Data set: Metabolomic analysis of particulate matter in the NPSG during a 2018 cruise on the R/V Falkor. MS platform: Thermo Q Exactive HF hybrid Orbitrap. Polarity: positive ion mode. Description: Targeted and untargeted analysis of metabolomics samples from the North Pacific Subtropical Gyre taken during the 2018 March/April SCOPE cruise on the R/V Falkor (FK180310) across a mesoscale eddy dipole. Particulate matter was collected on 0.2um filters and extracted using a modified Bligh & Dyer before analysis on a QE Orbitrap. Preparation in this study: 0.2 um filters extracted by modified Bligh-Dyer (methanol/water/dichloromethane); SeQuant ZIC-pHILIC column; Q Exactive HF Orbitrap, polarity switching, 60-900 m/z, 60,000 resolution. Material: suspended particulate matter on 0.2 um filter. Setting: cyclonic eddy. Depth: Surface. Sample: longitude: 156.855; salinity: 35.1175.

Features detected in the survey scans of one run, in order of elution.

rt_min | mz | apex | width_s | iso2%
3.81 | 181.170 | 2.4e5 | 510 | -
3.81 | 386.042 | 1.3e5 | 14 | -
3.81 | 247.167 | 8.1e4 | 127 | -
3.81 | 184.097 | 6.9e4 | 9 | -
3.84 | 433.094 | 1.6e5 | 15 | -
3.84 | 525.085 | 1.3e5 | 11 | -
3.84 | 387.200 | 6.9e4 | 90 | -
3.86 | 188.038 | 1.4e5 | 12 | -
3.86 | 268.155 | 9.2e4 | 319 | -
3.86 | 289.165 | 8.1e4 | 118 | -
3.86 | 336.238 | 7.2e4 | 56 | -
3.86 | 147.092 | 6.4e4 | 14 | -
3.86 | 265.143 | 6.3e4 | 9 | -
3.86 | 359.206 | 6.3e4 | 16 | -
3.86 | 379.216 | 6.2e4 | 20 | -
3.86 | 290.269 | 5.6e4 | 12 | -
3.86 | 119.069 | 5.5e4 | 6 | -
3.87 | 449.089 | 1.7e5 | 17 | -
3.87 | 230.175 | 7.2e4 | 155 | -
3.87 | 369.228 | 6.0e4 | 35 | -
3.89 | 121.030 | 9.7e4 | 17 | -
3.89 | 96.045 | 6.8e4 | 10 | -
3.89 | 256.155 | 6.6e4 | 43 | -
3.89 | 313.143 | 6.4e4 | 5 | -
3.89 | 396.037 | 6.1e4 | 6 | -
3.89 | 119.090 | 5.6e4 | 14 | -
3.90 | 466.265 | 6.9e4 | 20 | -
3.90 | 278.211 | 5.7e4 | 15 | -
3.90 | 228.131 | 5.4e4 | 10 | -
3.95 | 216.123 | 7.9e4 | 132 | -
3.95 | 105.045 | 6.1e4 | 16 | -
3.95 | 321.211 | 5.9e4 | 19 | -
3.95 | 323.187 | 5.4e4 | 28 | -
3.95 | 218.103 | 5.1e4 | 11 | -
3.96 | 214.108 | 6.5e4 | 9 | -
3.96 | 147.092 | 6.3e4 | 12 | -
3.96 | 243.207 | 6.2e4 | 7 | -
3.98 | 317.160 | 6.3e4 | 36 | -
3.98 | 341.104 | 5.9e4 | 7 | -
3.98 | 391.284 | 5.0e4 | 7 | -
3.98 | 140.071 | 4.7e4 | 7 | -
3.99 | 198.080 | 8.1e4 | 9 | -
3.99 | 205.122 | 6.4e4 | 12 | -
3.99 | 203.184 | 6.0e4 | 9 | -
4.02 | 200.049 | 9.1e4 | 22 | -
4.02 | 140.079 | 6.2e4 | 14 | -
4.04 | 340.197 | 5.9e4 | 34 | -
4.05 | 72.081 | 2.6e5 | 22 | -
4.05 | 244.118 | 5.5e4 | 12 | -
4.05 | 118.123 | 5.2e4 | 7 | -
4.07 | 114.066 | 2.4e5 | 15 | -
4.07 | 134.090 | 2.0e5 | 16 | -
4.07 | 166.072 | 6.9e4 | 33 | -
4.07 | 119.069 | 6.2e4 | 7 | -
4.08 | 111.056 | 1.5e5 | 478 | -
4.08 | 133.084 | 1.1e5 | 16 | -
4.08 | 180.096 | 1.1e5 | 14 | -
4.08 | 182.109 | 8.6e4 | 15 | -
4.08 | 362.253 | 8.0e4 | 7 | -
4.08 | 117.103 | 6.4e4 | 33 | -
4.10 | 476.285 | 6.0e4 | 11 | -
4.11 | 452.249 | 6.9e4 | 73 | -
4.11 | 281.174 | 6.9e4 | 14 | -
4.11 | 127.112 | 6.1e4 | 24 | -
4.11 | 355.174 | 5.8e4 | 6 | -
4.14 | 90.055 | 6.3e4 | 19 | -
4.16 | 183.113 | 8.1e4 | 179 | -
4.16 | 185.154 | 8.0e4 | 181 | -
4.16 | 462.270 | 6.8e4 | 22 | -
4.16 | 164.107 | 5.3e4 | 12 | -
4.17 | 122.105 | 8.0e4 | 12 | -
4.17 | 167.118 | 7.9e4 | 187 | -
4.17 | 172.116 | 7.7e4 | 118 | -
4.17 | 374.254 | 5.8e4 | 7 | -
4.17 | 149.082 | 5.4e4 | 9 | -
4.19 | 135.097 | 9.9e4 | 25 | -
4.19 | 228.131 | 7.0e4 | 54 | -
4.19 | 259.154 | 6.8e4 | 15 | -
4.19 | 75.100 | 6.3e4 | 18 | -
4.19 | 295.153 | 6.3e4 | 46 | -
4.21 | 411.989 | 7.5e4 | 82 | -
4.21 | 494.296 | 7.2e4 | 30 | -
4.21 | 195.081 | 6.8e4 | 48 | -
4.21 | 359.206 | 6.1e4 | 9 | -
4.21 | 161.133 | 5.9e4 | 25 | -
4.21 | 278.211 | 5.7e4 | 7 | -
4.21 | 182.032 | 5.6e4 | 7 | -
4.21 | 283.282 | 5.5e4 | 9 | -
4.21 | 313.045 | 5.5e4 | 9 | -
4.22 | 218.139 | 1.9e5 | 49 | -
4.22 | 168.088 | 1.9e5 | 16 | -
4.22 | 387.200 | 5.8e4 | 21 | -
4.24 | 146.118 | 1.4e5 | 18 | -
4.24 | 341.196 | 1.4e5 | 366 | -
4.24 | 140.143 | 7.4e4 | 28 | -
4.24 | 466.265 | 6.9e4 | 17 | -
4.24 | 256.155 | 6.5e4 | 56 | -
4.24 | 265.143 | 5.8e4 | 10 | -
4.24 | 97.040 | 5.4e4 | 13 | -
4.24 | 88.040 | 5.1e4 | 12 | -
4.25 | 159.117 | 8.9e4 | 309 | -
4.25 | 141.054 | 6.7e4 | 15 | -
4.25 | 84.081 | 6.4e4 | 23 | -
4.25 | 220.118 | 5.5e4 | 15 | -
4.27 | 345.191 | 6.7e4 | 16 | -
4.27 | 317.160 | 6.4e4 | 4 | -
4.27 | 251.985 | 6.2e4 | 18 | -
4.28 | 100.025 | 8.0e4 | 74 | -
4.28 | 139.086 | 7.8e4 | 66 | -
4.28 | 140.079 | 6.9e4 | 15 | -
4.28 | 313.143 | 6.3e4 | 24 | -
4.28 | 227.092 | 6.1e4 | 8 | -
4.28 | 119.090 | 5.6e4 | 37 | -
4.28 | 369.228 | 5.3e4 | 10 | -
4.30 | 119.069 | 6.9e4 | 39 | -
4.33 | 146.093 | 1.6e5 | 19 | -
4.33 | 284.149 | 7.5e4 | 34 | -
4.33 | 218.102 | 7.2e4 | 18 | -
4.33 | 184.097 | 6.9e4 | 51 | -
4.33 | 96.045 | 6.6e4 | 8 | -
4.33 | 243.207 | 6.3e4 | 5 | -
4.34 | 158.118 | 1.7e5 | 33 | -
4.34 | 177.132 | 8.3e4 | 18 | -
4.34 | 147.984 | 7.7e4 | 89 | -
4.34 | 339.180 | 7.4e4 | 45 | -
4.34 | 338.181 | 6.2e4 | 32 | -
4.36 | 174.137 | 1.4e5 | 20 | -
4.36 | 120.973 | 6.2e4 | 21 | -
4.36 | 362.254 | 6.0e4 | 9 | -
4.37 | 172.133 | 5.7e4 | 7 | -
4.40 | 128.131 | 1.0e5 | 17 | -
4.40 | 454.265 | 7.9e4 | 158 | -
4.40 | 173.117 | 6.6e4 | 36 | -
4.42 | 103.087 | 1.3e5 | 33 | -
4.42 | 215.106 | 7.9e4 | 11 | -
4.42 | 283.283 | 6.2e4 | 36 | -
4.42 | 157.170 | 6.2e4 | 10 | -
4.43 | 195.027 | 9.6e4 | 15 | -
4.43 | 176.035 | 8.1e4 | 9 | -
4.43 | 146.067 | 6.6e4 | 8 | -
4.43 | 147.080 | 6.6e4 | 27 | -
4.43 | 205.123 | 5.6e4 | 13 | -
4.45 | 420.223 | 6.9e4 | 38 | -
4.45 | 399.200 | 6.7e4 | 48 | -
4.45 | 341.104 | 6.6e4 | 28 | -
4.45 | 385.221 | 5.7e4 | 14 | -
4.45 | 97.040 | 5.2e4 | 7 | -
4.46 | 480.281 | 5.5e4 | 10 | -
4.48 | 84.081 | 5.8e4 | 11 | -
4.49 | 358.222 | 8.7e4 | 172 | -
4.49 | 278.196 | 6.5e4 | 31 | -
4.49 | 387.200 | 6.0e4 | 26 | -
4.49 | 343.212 | 6.0e4 | 18 | -
4.49 | 365.237 | 6.0e4 | 15 | -
4.49 | 315.301 | 5.7e4 | 25 | -
4.51 | 313.996 | 1.2e5 | 237 | -
4.51 | 323.188 | 6.0e4 | 11 | -
4.51 | 182.032 | 5.8e4 | 10 | -
4.52 | 466.265 | 7.0e4 | 29 | -
4.52 | 391.284 | 5.5e4 | 12 | -
4.54 | 192.123 | 2.6e5 | 24 | -
4.54 | 362.254 | 7.0e4 | 9 | -
4.54 | 243.207 | 6.2e4 | 18 | -
4.55 | 478.302 | 7.1e4 | 5 | -
4.55 | 75.100 | 6.6e4 | 8 | -
4.55 | 203.091 | 5.5e4 | 7 | -
4.61 | 88.040 | 5.4e4 | 12 | -
4.63 | 90.055 | 6.0e4 | 7 | -
4.63 | 476.285 | 5.8e4 | 23 | -
4.63 | 140.079 | 5.7e4 | 12 | -
4.63 | 315.143 | 5.3e4 | 5 | -
4.63 | 237.159 | 5.0e4 | 9 | -
4.65 | 285.144 | 2.2e5 | 26 | -
4.65 | 209.052 | 8.7e4 | 14 | -
4.65 | 142.086 | 5.7e4 | 23 | -
4.65 | 393.232 | 5.3e4 | 9 | -
4.65 | 240.142 | 4.7e4 | 9 | -
4.66 | 168.025 | 5.3e4 | 4 | -
4.68 | 155.082 | 5.9e4 | 16 | -
4.68 | 157.170 | 5.8e4 | 9 | -
4.72 | 420.223 | 6.1e4 | 19 | -
4.72 | 379.216 | 5.4e4 | 5 | -
4.74 | 394.207 | 7.1e4 | 136 | -
4.74 | 251.985 | 6.2e4 | 14 | -
4.74 | 284.149 | 6.1e4 | 14 | -
4.75 | 196.108 | 1.2e5 | 26 | -
4.75 | 232.118 | 8.4e4 | 67 | -
4.75 | 187.108 | 8.4e4 | 14 | -
4.75 | 127.112 | 6.1e4 | 45 | -
4.75 | 143.067 | 5.6e4 | 8 | -
4.75 | 362.181 | 5.2e4 | 11 | -
4.75 | 137.133 | 4.6e4 | 7 | -
4.77 | 204.079 | 1.1e5 | 22 | -
4.77 | 462.270 | 6.8e4 | 18 | -
4.77 | 227.092 | 5.8e4 | 8 | -
4.78 | 259.154 | 6.6e4 | 35 | -
4.78 | 355.174 | 6.3e4 | 36 | -
4.78 | 218.103 | 6.1e4 | 13 | -
4.78 | 278.196 | 5.5e4 | 5 | -
4.78 | 237.185 | 5.1e4 | 10 | -
4.80 | 283.190 | 5.3e4 | 8 | -
4.80 | 87.056 | 5.2e4 | 13 | -
4.81 | 228.098 | 2.1e5 | 17 | -
4.81 | 159.028 | 1.3e5 | 18 | -
4.81 | 188.092 | 1.0e5 | 35 | -
4.81 | 107.050 | 6.5e4 | 17 | -
4.81 | 166.071 | 6.1e4 | 6 | -
4.83 | 281.174 | 5.8e4 | 6 | -
4.83 | 103.087 | 5.2e4 | 8 | -
4.89 | 140.107 | 7.3e4 | 103 | -
4.90 | 290.269 | 5.1e4 | 7 | -
4.90 | 182.077 | 4.7e4 | 15 | -
4.92 | 362.254 | 7.1e4 | 21 | -
4.92 | 140.079 | 6.2e4 | 15 | -
4.92 | 120.973 | 5.3e4 | 7 | -
4.93 | 237.160 | 6.8e4 | 12 | -
4.93 | 182.032 | 6.1e4 | 19 | -
4.93 | 321.211 | 5.6e4 | 17 | -
4.93 | 96.089 | 5.2e4 | 9 | -
4.95 | 167.143 | 7.0e4 | 64 | -
4.95 | 369.228 | 6.3e4 | 9 | -
4.95 | 406.208 | 6.0e4 | 12 | -
4.95 | 295.153 | 5.9e4 | 5 | -
4.96 | 143.107 | 6.4e4 | 14 | -
4.98 | 70.066 | 9.1e4 | 92 | -
4.98 | 105.045 | 6.9e4 | 35 | -
4.98 | 218.103 | 5.9e4 | 5 | -
4.99 | 150.078 | 1.6e5 | 18 | -
4.99 | 103.087 | 8.3e4 | 8 | -
4.99 | 339.180 | 6.2e4 | 13 | -
5.02 | 281.174 | 7.0e4 | 10 | -
5.02 | 476.286 | 6.3e4 | 15 | -
5.02 | 244.118 | 5.6e4 | 18 | -
5.02 | 113.071 | 5.4e4 | 20 | -
5.04 | 336.326 | 6.3e4 | 31 | -
5.04 | 205.122 | 5.9e4 | 32 | -
5.05 | 316.176 | 1.3e5 | 424 | -
5.05 | 200.128 | 7.1e4 | 17 | -
5.05 | 147.092 | 6.4e4 | 45 | -
5.07 | 126.092 | 6.8e4 | 8 | -
5.08 | 173.117 | 5.8e4 | 8 | -
5.10 | 315.143 | 6.8e4 | 7 | -
5.10 | 399.200 | 6.6e4 | 22 | -
5.12 | 119.069 | 7.3e4 | 15 | -
5.12 | 411.990 | 7.1e4 | 6 | -
5.12 | 387.200 | 6.2e4 | 14 | -
5.12 | 290.269 | 6.1e4 | 5 | -
5.13 | 228.131 | 7.4e4 | 23 | -
5.13 | 234.077 | 6.7e4 | 15 | -
5.15 | 77.073 | 1.1e5 | 18 | -
5.15 | 354.212 | 8.0e4 | 18 | -
5.15 | 161.133 | 7.1e4 | 34 | -
5.15 | 394.208 | 6.9e4 | 31 | -
5.15 | 218.103 | 6.6e4 | 19 | -
5.15 | 369.228 | 6.6e4 | 12 | -
5.15 | 232.118 | 6.4e4 | 11 | -
5.15 | 338.181 | 6.1e4 | 17 | -
5.15 | 96.089 | 5.7e4 | 6 | -
5.16 | 196.116 | 1.0e5 | 16 | -
5.16 | 197.122 | 8.9e4 | 16 | -
5.16 | 256.154 | 6.2e4 | 5 | -
5.18 | 131.163 | 9.3e4 | 16 | -
5.18 | 464.286 | 8.3e4 | 70 | -
5.18 | 323.188 | 5.5e4 | 8 | -
5.19 | 253.180 | 1.1e5 | 452 | -
5.19 | 340.197 | 7.7e4 | 30 | -
5.19 | 317.160 | 7.6e4 | 53 | -
5.19 | 313.144 | 7.2e4 | 7 | -
5.19 | 284.149 | 6.1e4 | 9 | -
5.19 | 141.054 | 6.1e4 | 45 | -
5.19 | 414.989 | 6.0e4 | 11 | -
5.21 | 426.270 | 7.3e4 | 25 | -
5.22 | 326.056 | 1.8e5 | 21 | -
5.22 | 429.005 | 1.0e5 | 21 | -
5.22 | 198.113 | 8.3e4 | 64 | -
5.22 | 362.181 | 7.3e4 | 25 | -
5.22 | 184.105 | 6.6e4 | 21 | -
5.22 | 383.205 | 6.5e4 | 14 | -
5.22 | 274.129 | 5.7e4 | 7 | -
5.22 | 336.326 | 5.3e4 | 7 | -
5.24 | 276.144 | 2.8e5 | 468 | -
5.24 | 384.109 | 1.9e5 | 21 | -
5.24 | 327.142 | 7.7e4 | 85 | -
5.24 | 362.254 | 7.6e4 | 14 | -
5.24 | 205.122 | 7.2e4 | 9 | -
5.24 | 295.153 | 7.0e4 | 7 | -
5.24 | 492.281 | 6.6e4 | 14 | -
5.24 | 336.238 | 6.6e4 | 16 | -
5.24 | 243.207 | 5.7e4 | 14 | -
5.27 | 462.270 | 7.0e4 | 26 | -
5.27 | 283.283 | 6.4e4 | 6 | -
5.27 | 182.081 | 6.3e4 | 9 | -
5.27 | 149.082 | 6.1e4 | 7 | -
5.27 | 466.301 | 6.1e4 | 16 | -
5.28 | 307.195 | 5.8e4 | 9 | -
5.28 | 84.081 | 4.9e4 | 8 | -
5.30 | 273.170 | 9.7e4 | 435 | -
5.30 | 294.952 | 8.0e4 | 20 | -
5.30 | 119.069 | 7.4e4 | 9 | -
5.30 | 237.112 | 6.7e4 | 47 | -
5.30 | 339.180 | 6.0e4 | 9 | -
5.31 | 103.087 | 6.7e4 | 13 | -
5.33 | 71.050 | 5.8e4 | 8 | -
5.34 | 274.274 | 1.2e5 | 403 | -
5.34 | 359.206 | 9.1e4 | 36 | -
5.36 | 454.265 | 7.9e4 | 59 | -
5.36 | 167.143 | 6.1e4 | 10 | -
5.36 | 340.197 | 5.9e4 | 7 | -
5.39 | 228.092 | 1.6e5 | 12 | -
5.39 | 100.025 | 8.3e4 | 13 | -
5.40 | 116.052 | 3.0e5 | 16 | -
5.40 | 184.064 | 2.8e5 | 17 | -
5.40 | 139.030 | 2.1e5 | 16 | -
5.40 | 357.191 | 1.1e5 | 258 | -
5.40 | 169.050 | 8.9e4 | 192 | -
5.40 | 319.195 | 8.5e4 | 213 | -
5.40 | 478.301 | 5.6e4 | 14 | -
5.42 | 255.123 | 2.0e5 | 443 | -
5.42 | 476.286 | 8.1e4 | 16 | -
5.42 | 393.231 | 7.7e4 | 18 | -
5.42 | 184.097 | 7.3e4 | 18 | -
5.42 | 369.228 | 7.1e4 | 12 | -
5.42 | 343.212 | 7.0e4 | 13 | -
5.42 | 130.050 | 6.3e4 | 9 | -
5.42 | 367.029 | 6.0e4 | 4 | -
5.43 | 101.108 | 9.5e4 | 126 | -
5.43 | 163.033 | 5.7e4 | 5 | -
5.45 | 232.118 | 6.1e4 | 11 | -
5.46 | 151.112 | 2.0e5 | 458 | -
5.46 | 157.170 | 1.1e5 | 54 | -
5.46 | 251.164 | 1.0e5 | 455 | -
5.46 | 189.123 | 8.8e4 | 15 | -
5.46 | 259.154 | 8.1e4 | 8 | -
5.46 | 354.051 | 8.0e4 | 96 | -
5.46 | 362.254 | 7.5e4 | 15 | -
5.46 | 212.136 | 7.3e4 | 20 | -
5.48 | 95.025 | 2.2e5 | 534 | -
5.48 | 206.121 | 1.6e5 | 24 | -
5.48 | 408.223 | 1.6e5 | 437 | -
5.48 | 182.118 | 8.9e4 | 32 | -
5.48 | 420.223 | 6.8e4 | 8 | -
5.48 | 147.048 | 6.3e4 | 6 | -
5.48 | 287.185 | 5.4e4 | 8 | -
5.49 | 174.113 | 2.3e5 | 49 | -
5.49 | 239.164 | 1.1e5 | 453 | -
5.49 | 259.118 | 9.9e4 | 298 | -
5.49 | 452.249 | 9.5e4 | 51 | -
5.49 | 297.049 | 7.7e4 | 12 | -
5.49 | 281.175 | 7.3e4 | 14 | -
5.49 | 309.170 | 6.7e4 | 13 | -
5.49 | 281.138 | 6.5e4 | 8 | -
5.49 | 140.079 | 5.3e4 | 11 | -
5.51 | 253.143 | 1.8e5 | 475 | -
5.51 | 301.165 | 1.7e5 | 426 | -
5.51 | 251.128 | 1.4e5 | 206 | -
5.51 | 266.160 | 1.2e5 | 156 | -
5.51 | 426.270 | 7.6e4 | 8 | -
5.51 | 365.237 | 6.9e4 | 31 | -
5.52 | 223.133 | 1.7e5 | 462 | -
5.52 | 346.186 | 1.3e5 | 164 | -
5.52 | 119.992 | 1.3e5 | 17 | -
5.52 | 396.223 | 1.1e5 | 133 | -
5.52 | 165.128 | 1.1e5 | 438 | -
5.52 | 237.911 | 1.0e5 | 125 | -
5.52 | 331.175 | 1.0e5 | 384 | -
5.52 | 172.116 | 8.1e4 | 23 | -
5.52 | 184.105 | 7.7e4 | 16 | -
5.52 | 362.181 | 7.0e4 | 10 | -
5.54 | 410.239 | 1.5e5 | 305 | -
5.54 | 311.185 | 1.2e5 | 382 | -
5.54 | 147.984 | 9.9e4 | 43 | -
5.54 | 222.149 | 8.4e4 | 352 | -
5.54 | 385.184 | 8.4e4 | 114 | -
5.54 | 107.050 | 7.9e4 | 9 | -
5.54 | 301.127 | 6.3e4 | 8 | -
5.54 | 262.129 | 5.9e4 | 7 | -
5.57 | 125.082 | 2.2e5 | 5 | -
5.57 | 269.175 | 1.5e5 | 400 | -
5.57 | 332.170 | 1.2e5 | 304 | -
5.57 | 466.265 | 9.3e4 | 89 | -
5.57 | 322.222 | 8.8e4 | 117 | -
5.57 | 147.092 | 7.8e4 | 15 | -
5.57 | 237.112 | 6.7e4 | 7 | -
5.58 | 124.084 | 2.6e5 | 480 | -
5.58 | 299.149 | 1.3e5 | 272 | -
5.58 | 418.243 | 1.3e5 | 223 | -
5.58 | 390.212 | 1.3e5 | 380 | -
5.58 | 297.170 | 1.1e5 | 131 | -
5.58 | 325.201 | 1.0e5 | 430 | -
5.58 | 165.988 | 8.3e4 | 14 | -
5.58 | 235.133 | 8.1e4 | 58 | -
5.58 | 256.154 | 7.1e4 | 17 | -
5.60 | 84.081 | 6.7e4 | 8 | -
5.61 | 207.138 | 9.4e4 | 457 | -
5.63 | 86.097 | 1.4e5 | 29 | -
5.63 | 166.098 | 1.3e5 | 317 | -
5.63 | 299.185 | 9.2e4 | 98 | -
5.63 | 165.062 | 8.9e4 | 172 | -
5.63 | 290.269 | 7.8e4 | 9 | -
5.63 | 194.085 | 7.8e4 | 19 | -
